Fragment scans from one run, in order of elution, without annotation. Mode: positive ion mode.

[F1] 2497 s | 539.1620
peak,ProductMz,Rel. Int.
1,73.0474,43
2,147.0654,138
3,148.0689,92
4,207.0390,73
5,210.0338,110
6,223.0638,114
7,266.0121,41
8,267.0166,41
9,276.8474,169
10,281.0471,297
11,282.0538,1000
12,283.0496,831
13,284.0514,470
14,300.0635,176
15,318.7814,90
16,318.8054,136
17,327.9527,92
18,328.9567,138
19,328.9732,92
20,329.9594,92
21,363.7912,48
22,418.0345,52
23,428.8152,210
24,472.8764,165
25,506.1006,342

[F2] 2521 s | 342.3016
peak,ProductMz,Rel. Int.
1,55.9364,556
2,71.0851,451
3,92.0585,342
4,112.9690,506
5,124.9666,266
6,133.9929,275
7,152.0615,440
8,152.9556,294
9,153.0683,883
10,166.0753,307
11,166.9420,230
12,167.0775,231
13,167.8573,231
14,167.9491,347
15,168.0567,231
16,168.0933,617
17,170.9191,233
18,174.0197,235
19,180.9578,1000
20,198.9653,839
21,212.1128,260
22,214.9152,697
23,215.9641,961
24,223.9447,356
25,224.8283,357
26,229.0921,270
27,236.8490,412
28,266.0741,291
29,281.9912,799
30,293.9782,510
31,298.9803,308
32,301.1523,723
33,311.9834,315
34,311.9996,420
35,323.9906,642
36,324.2053,321

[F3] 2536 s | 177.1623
peak,ProductMz,Rel. Int.
1,55.9371,492
2,56.9451,88
3,56.9681,107
4,60.9893,22
5,71.9306,289
6,71.9534,26
7,72.9388,1000
8,76.9289,31
9,77.0448,13
10,82.9817,66
11,84.9604,84
12,89.0370,13
13,89.9403,129
14,90.9459,24
15,93.0639,28
16,96.9633,40
17,97.9715,14
18,98.9772,45
19,100.9312,14
20,100.9509,16
21,112.9520,16
22,112.9903,28
23,113.9633,45
24,116.9214,20
25,116.9317,13
26,117.9344,145
27,120.9538,17
28,121.0284,16
29,122.9488,45
30,128.9500,110
31,131.0002,48
32,140.9190,14
33,140.9585,14
34,141.9495,14
35,149.0223,79
36,159.0845,20

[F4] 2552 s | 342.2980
peak,ProductMz,Rel. Int.
1,55.9398,259
2,91.0559,480
3,114.9486,202
4,127.0059,744
5,134.8954,219
6,140.9100,299
7,152.0623,931
8,152.9618,233
9,153.0668,895
10,165.0670,646
11,166.0724,324
12,168.9489,245
13,168.9576,286
14,169.0159,327
15,178.9873,337
16,180.9505,508
17,181.0669,339
18,182.0752,255
19,183.0028,340
20,184.9130,171
21,188.9068,346
22,193.9836,788
23,198.9714,266
24,212.9307,184
25,223.9701,847
26,226.0086,189
27,228.0904,665
28,229.0356,381
29,229.0826,190
30,237.9892,194
31,253.9990,501
32,266.0622,615
33,282.0233,423
34,295.9391,216
35,311.9847,556
36,312.0001,1000

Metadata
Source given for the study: vinegar
Mass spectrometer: Agilent 5977B,  TripleTOF5600
Material: commercial vinegar
Project: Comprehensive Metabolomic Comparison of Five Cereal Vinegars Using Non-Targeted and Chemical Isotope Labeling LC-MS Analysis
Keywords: GC-MS, LC-MS
MassIVE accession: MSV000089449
